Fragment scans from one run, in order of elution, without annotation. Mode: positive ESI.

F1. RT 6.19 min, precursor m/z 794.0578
mass/charge  rel_int
782.569  999
783.570  888
184.073  519
794.058  210
621.487  173
745.484  165
746.472  109
622.491  105
758.557  68
784.578  57
185.076  56
526.324  51

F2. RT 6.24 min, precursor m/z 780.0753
mass/charge  rel_int
759.569  999
758.567  714
184.074  443
760.572  442
721.473  99
597.485  78
185.077  48

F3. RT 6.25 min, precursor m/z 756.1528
mass/charge  rel_int
184.073  999
185.074  63

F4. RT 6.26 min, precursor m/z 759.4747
mass/charge  rel_int
184.073  999
185.075  368
757.149  155
125.000  94
184.961  48
86.098  42

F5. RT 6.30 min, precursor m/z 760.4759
mass/charge  rel_int
184.074  999
185.077  522
186.078  251
758.151  79
125.001  52

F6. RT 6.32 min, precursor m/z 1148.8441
mass/charge  rel_int
758.569  999
1148.835  806
780.550  767
781.552  417
759.570  354
184.073  83
721.482  75
722.481  51

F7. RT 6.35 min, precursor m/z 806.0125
mass/charge  rel_int
785.585  999
184.073  584
784.589  510
786.588  419
747.544  115
623.506  95
781.544  93
759.577  63
185.076  56
780.552  46
746.460  42

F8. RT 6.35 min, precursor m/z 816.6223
mass/charge  rel_int
758.568  999
184.073  191

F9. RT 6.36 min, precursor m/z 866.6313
mass/charge  rel_int
808.584  999
866.640  225
184.074  117

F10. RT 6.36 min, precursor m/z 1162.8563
mass/charge  rel_int
758.569  999
1162.854  774
759.572  596
784.579  445
782.573  359
808.581  337
785.597  322
781.548  224
783.580  202
780.545  161
184.073  153
807.564  140
809.598  93
782.534  66
760.579  65
747.568  55
809.569  48
806.567  45
781.576  40

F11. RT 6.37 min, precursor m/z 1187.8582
mass/charge  rel_int
1187.857  999
806.567  749
784.585  736
807.572  393
808.583  311
785.588  298
809.579  160
184.074  96
758.579  85
782.567  82
759.581  77
832.581  71
780.565  68
747.490  67
786.596  51
781.562  45
804.547  44
831.580  41
783.565  38
623.495  34
798.599  31

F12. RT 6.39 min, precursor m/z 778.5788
mass/charge  rel_int
778.572  999
637.519  245
579.535  168
184.073  144

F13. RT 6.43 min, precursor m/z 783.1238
mass/charge  rel_int
184.074  999
780.553  93
781.555  87
758.565  76
759.571  60

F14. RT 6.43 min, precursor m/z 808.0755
mass/charge  rel_int
184.074  999
806.567  57
748.497  51
624.502  45
784.581  43

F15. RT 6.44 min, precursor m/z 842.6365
mass/charge  rel_int
784.586  999
842.635  268
184.074  117

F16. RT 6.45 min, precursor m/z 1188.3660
mass/charge  rel_int
784.585  999
1188.361  703
806.566  494
807.569  466
808.585  407
785.589  380
786.596  113
184.075  91
748.495  40

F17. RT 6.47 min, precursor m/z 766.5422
mass/charge  rel_int
184.073  999
625.518  687
339.289  65
526.328  53

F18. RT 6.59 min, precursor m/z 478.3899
mass/charge  rel_int
88.113  999
478.390  783

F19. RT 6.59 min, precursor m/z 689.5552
mass/charge  rel_int
548.539  999
689.551  838
530.529  406
184.073  180
671.561  170
628.494  123
672.419  119
264.268  96
236.237  60
336.335  60
308.299  57
504.308  44

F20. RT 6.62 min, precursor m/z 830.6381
mass/charge  rel_int
772.583  999
743.579  262
184.074  219
771.490  132
647.496  109
742.570  42

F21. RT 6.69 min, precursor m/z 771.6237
mass/charge  rel_int
760.585  999
184.073  744
723.492  143
185.076  122
599.499  113
761.578  46
186.078  45

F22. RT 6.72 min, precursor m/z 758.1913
mass/charge  rel_int
184.074  999

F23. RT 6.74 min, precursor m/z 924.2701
mass/charge  rel_int
924.269  999
355.071  327
371.102  309
429.090  272
445.120  191
889.232  172
341.018  111
281.052  83
503.108  43
519.139  42
267.000  38
223.065  26
297.083  23
651.142  15
221.084  13

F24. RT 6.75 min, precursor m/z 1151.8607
mass/charge  rel_int
760.584  999
1151.858  812
782.569  811
761.588  697
783.567  461
184.074  77

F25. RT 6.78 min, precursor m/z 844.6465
mass/charge  rel_int
786.600  999
184.074  173
761.586  46

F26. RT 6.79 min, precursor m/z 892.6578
mass/charge  rel_int
834.598  999
892.652  308
184.073  95

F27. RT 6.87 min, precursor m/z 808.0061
mass/charge  rel_int
787.604  999
786.599  664
788.607  490
184.074  469
185.078  50

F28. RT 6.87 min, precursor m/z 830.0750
mass/charge  rel_int
184.075  999
830.076  779
526.337  70
813.557  68
506.349  67
506.371  61
786.630  57
811.695  51

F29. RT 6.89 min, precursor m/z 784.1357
mass/charge  rel_int
184.074  999
125.001  70
185.075  59

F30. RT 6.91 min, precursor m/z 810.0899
mass/charge  rel_int
184.074  999
808.584  89
786.601  69
750.511  63
787.602  62
626.518  55
810.088  54

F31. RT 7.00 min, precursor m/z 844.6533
mass/charge  rel_int
786.599  999
844.648  280
184.073  120

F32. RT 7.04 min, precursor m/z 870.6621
mass/charge  rel_int
812.616  999
870.663  266
184.074  110

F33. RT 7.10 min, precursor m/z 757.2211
mass/charge  rel_int
184.074  999
616.554  73
185.075  40

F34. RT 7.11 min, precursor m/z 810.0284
mass/charge  rel_int
184.074  999
750.511  222
626.521  210
807.640  62
604.533  56
146.984  51
785.653  41

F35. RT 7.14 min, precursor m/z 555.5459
mass/charge  rel_int
537.532  999
265.272  331
555.547  197
266.276  189
264.270  151
519.522  87
535.535  77
267.280  72
282.278  61
507.526  46
284.284  45
283.282  42

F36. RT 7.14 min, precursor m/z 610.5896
mass/charge  rel_int
610.588  999
575.496  313
59.063  156
338.279  62
339.287  44
312.268  38
369.344  37
593.508  35
313.267  31
311.257  29
337.272  21
534.520  19
313.282  14

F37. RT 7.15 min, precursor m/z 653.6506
mass/charge  rel_int
552.534  999
534.525  886
536.530  683
535.534  489
102.130  455
264.272  354
534.547  261
516.522  194
554.551  168
534.496  132
553.546  100
535.560  99
282.284  96
265.265  70
253.275  68
252.272  68
554.561  67
553.524  67

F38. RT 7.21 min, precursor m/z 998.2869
mass/charge  rel_int
998.289  999
371.103  346
355.071  318
429.090  266
445.122  232
963.253  220
503.109  137
341.019  117
281.052  111
519.140  46
267.000  40
297.084  24
415.039  23
223.064  23
221.085  20

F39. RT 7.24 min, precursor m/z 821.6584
mass/charge  rel_int
763.603  999
184.074  527
579.535  99
762.600  92
720.553  77
185.077  75

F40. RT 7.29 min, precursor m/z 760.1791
mass/charge  rel_int
184.074  999
185.077  43

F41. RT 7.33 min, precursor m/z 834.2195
mass/charge  rel_int
834.217  999
371.102  397
355.071  366
445.120  245
429.088  181
341.019  126
281.051  95
266.999  62
650.584  46
223.064  44
774.575  44
775.578  40
297.083  27
447.098  23
651.586  21
207.033  16

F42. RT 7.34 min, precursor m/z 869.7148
mass/charge  rel_int
811.667  999
869.716  162
184.074  155
784.581  45
782.568  44

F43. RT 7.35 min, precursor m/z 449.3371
mass/charge  rel_int
59.064  999
449.340  978
350.348  104

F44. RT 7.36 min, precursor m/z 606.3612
mass/charge  rel_int
279.115  999
280.118  796
336.181  788
335.178  583
223.052  398
272.210  392
550.254  285
271.206  284
224.056  207
494.192  194
297.126  145
215.143  143
298.129  137
343.087  126
216.146  111
241.063  106
344.090  99
159.080  66
493.188  65
243.175  64
213.164  63
361.099  63

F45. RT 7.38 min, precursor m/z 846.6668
mass/charge  rel_int
788.615  999
184.074  148

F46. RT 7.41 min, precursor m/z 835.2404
mass/charge  rel_int
355.069  999
371.101  980
356.068  743
372.102  719
281.052  355
446.121  329
430.090  328
429.089  313
445.121  263
341.018  227
282.052  211
267.000  167
223.065  165
342.019  152
297.083  100
184.074  83
267.998  77
298.083  70
776.565  69
224.062  63
776.514  57
207.032  55

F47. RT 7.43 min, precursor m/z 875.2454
mass/charge  rel_int
875.243  999
788.615  268
816.634  138
184.076  73
787.580  65
59.064  59
787.643  31
845.102  24
821.654  24
788.660  23
823.138  16
816.673  16
184.060  13
186.077  11

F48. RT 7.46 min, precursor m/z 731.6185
mass/charge  rel_int
590.577  999
184.074  854
572.585  144
589.554  78
713.591  76
429.254  54
572.563  46

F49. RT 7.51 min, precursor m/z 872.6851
mass/charge  rel_int
814.629  999
184.073  134

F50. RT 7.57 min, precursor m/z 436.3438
mass/charge  rel_int
436.342  999
391.281  642
149.023  573
167.035  112
279.157  108
406.302  86
419.324  37
71.092  31
261.149  29

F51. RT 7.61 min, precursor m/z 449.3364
mass/charge  rel_int
449.339  999
419.310  465
59.064  439
410.306  177
262.255  103
404.321  66
162.945  50
350.342  41

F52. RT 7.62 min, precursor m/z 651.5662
mass/charge  rel_int
651.564  999
59.063  228
184.080  20
261.103  12
100.111  11
633.643  9

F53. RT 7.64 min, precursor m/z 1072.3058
mass/charge  rel_int
1072.301  999
371.101  317
355.070  314
1037.267  245
445.120  237
429.088  232
503.107  118
281.051  102
341.017  99
519.139  49
266.999  38
577.125  33
1021.230  25
221.084  23
297.082  23
415.035  22
223.064  17
815.210  14
799.178  13

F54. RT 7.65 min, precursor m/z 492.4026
mass/charge  rel_int
102.128  999
492.402  881
363.171  319
419.234  317
475.302  272
307.115  127
251.051  77
100.113  49

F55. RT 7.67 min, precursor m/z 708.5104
mass/charge  rel_int
708.508  999
663.452  689
607.388  256
495.261  160
551.344  112
88.115  75
495.276  71
551.313  56
439.194  50

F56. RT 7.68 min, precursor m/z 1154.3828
mass/charge  rel_int
1154.383  999
100.115  74

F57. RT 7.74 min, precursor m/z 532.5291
mass/charge  rel_int
515.410  999
532.528  979
329.216  389
151.097  365
143.016  290
515.359  137
89.061  72
403.228  66
333.299  53
55.021  51
133.087  51

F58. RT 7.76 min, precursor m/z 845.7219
mass/charge  rel_int
787.667  999
184.073  180
845.719  167

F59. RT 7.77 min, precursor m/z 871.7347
mass/charge  rel_int
813.683  999
184.074  162
871.735  148

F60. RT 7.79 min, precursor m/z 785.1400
mass/charge  rel_int
766.653  999
604.602  471
264.269  392
184.073  176
586.587  167
622.610  74
767.652  65
605.604  49
574.599  47
282.279  42

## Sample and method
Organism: Rattus norvegicus
Study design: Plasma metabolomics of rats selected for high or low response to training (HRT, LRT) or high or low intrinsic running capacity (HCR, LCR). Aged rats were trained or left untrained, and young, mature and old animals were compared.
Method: RP LC-QTOF
Material: plasma
Project: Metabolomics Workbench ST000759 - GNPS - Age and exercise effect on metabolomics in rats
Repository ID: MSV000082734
